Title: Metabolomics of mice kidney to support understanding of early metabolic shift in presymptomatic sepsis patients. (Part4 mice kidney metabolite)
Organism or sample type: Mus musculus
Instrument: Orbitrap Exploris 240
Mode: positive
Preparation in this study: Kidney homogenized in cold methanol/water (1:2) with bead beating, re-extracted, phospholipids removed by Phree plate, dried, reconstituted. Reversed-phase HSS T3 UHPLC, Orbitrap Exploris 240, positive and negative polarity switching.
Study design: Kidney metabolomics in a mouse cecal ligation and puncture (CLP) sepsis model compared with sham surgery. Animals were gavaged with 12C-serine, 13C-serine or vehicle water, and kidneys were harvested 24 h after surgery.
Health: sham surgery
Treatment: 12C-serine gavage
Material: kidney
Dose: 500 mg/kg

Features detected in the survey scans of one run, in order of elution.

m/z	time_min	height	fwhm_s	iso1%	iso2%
691.352	6.38	1.0e6	3	40	-
333.156	6.38	7.8e5	3	-	-
654.786	6.38	6.5e5	3	66	-
534.788	6.38	6.2e5	3	59	-
261.127	6.38	6.0e5	3	-	-
319.140	6.38	5.6e5	3	-	-
329.150	6.38	4.8e5	3	-	-
287.137	6.38	4.7e5	3	-	-
373.245	6.38	4.6e5	4	-	-
253.164	6.38	4.3e5	4	-	-
380.908	6.38	3.7e5	3	-	-
497.235	6.38	3.0e5	3	-	-
726.439	6.38	3.0e5	3	-	-
595.005	6.38	2.8e5	3	-	-
376.571	6.38	2.7e5	3	-	-
503.278	6.38	2.6e5	3	-	-
530.302	6.38	2.5e5	3	-	-
395.227	6.38	2.4e5	3	-	-
304.187	6.38	2.2e5	3	-	-
424.231	6.38	2.0e5	3	-	-
393.745	6.39	1.1e6	3	48	-
476.238	6.39	9.8e5	3	-	-
475.988	6.39	8.2e5	3	67	-
513.825	6.39	7.1e5	2	63	-
366.202	6.39	4.3e5	6	-	-
318.203	6.39	4.1e5	3	-	-
780.397	6.39	3.9e5	5	-	-
950.969	6.39	3.6e5	3	75	-
641.642	6.39	3.1e5	2	-	-
505.257	6.39	3.1e5	2	-	-
827.073	6.39	2.9e5	3	-	-
403.219	6.39	2.6e5	3	-	-
652.373	6.39	1.8e5	3	-	-
102.091	6.39	1.8e5	8	-	-
410.738	6.40	4.8e5	3	-	-
295.129	6.40	3.7e5	2	-	-
628.774	6.40	3.5e5	3	-	-
634.901	6.40	3.2e5	3	-	-
737.379	6.40	2.7e5	5	-	-
495.583	6.40	2.7e5	3	-	-
826.907	6.40	1.8e5	3	-	-
621.289	6.41	7.9e5	3	-	-
163.075	6.41	5.2e5	3	-	-
594.317	6.41	4.8e5	3	67	-
583.646	6.41	4.6e5	3	94	-
675.026	6.41	4.5e5	3	121	-
695.191	6.41	3.3e5	3	-	-
506.521	6.41	1.9e5	3	-	-
302.208	6.43	1.7e6	5	15	-
649.341	6.43	1.6e6	3	77	-
306.145	6.43	9.9e5	3	-	-
497.740	6.43	9.7e5	3	54	-
402.233	6.43	9.3e5	3	-	-
324.190	6.43	7.1e5	5	-	-
429.258	6.43	5.0e5	2	42	-
213.160	6.43	4.8e5	6	-	-
660.333	6.43	3.4e5	3	-	-
807.063	6.43	2.4e5	3	-	-
336.192	6.43	2.0e5	3	-	-
650.857	6.43	1.9e5	3	-	-
544.789	6.44	1.4e6	3	56	-
805.474	6.44	1.0e6	4	91	-
525.636	6.44	8.6e5	3	99	-
638.987	6.44	8.0e5	3	136	-
552.559	6.44	7.6e5	3	-	-
474.329	6.44	6.6e5	3	-	-
552.308	6.44	5.7e5	3	73	-
807.264	6.44	4.9e5	3	-	-
807.466	6.44	3.4e5	4	-	-
407.229	6.44	3.3e5	2	-	-
672.720	6.44	3.1e5	3	93	-
691.864	6.44	2.8e5	3	-	-
686.644	6.44	2.8e5	3	155	-
430.209	6.44	2.6e5	3	-	-
653.865	6.44	2.5e5	3	-	-
462.235	6.44	2.4e5	5	-	-
646.664	6.44	2.4e5	3	-	-
613.329	6.44	2.2e5	4	-	-
701.912	6.45	1.4e6	3	81	-
736.075	6.45	1.1e6	3	114	-
504.510	6.45	7.4e5	3	-	-
105.033	6.45	7.4e5	3	-	-
180.065	6.45	6.3e5	3	-	-
504.259	6.45	6.3e5	3	-	-
704.688	6.45	5.6e5	3	102	-
632.011	6.45	4.6e5	3	105	-
529.335	6.45	4.2e5	3	-	-
515.283	6.45	3.0e5	4	-	-
791.938	6.45	2.7e5	3	-	-
683.361	6.45	2.7e5	3	-	-
719.381	6.45	1.9e5	3	-	-
272.089	6.46	1.8e6	3	-	-
564.344	6.46	1.2e6	3	104	-
281.150	6.46	1.1e6	3	-	-
423.509	6.46	5.8e5	3	-	-
694.342	6.46	5.5e5	3	71	-
202.180	6.46	5.1e5	3	-	-
184.097	6.46	5.0e5	3	-	-
198.112	6.46	4.4e5	3	-	-
260.130	6.46	4.0e5	3	-	-
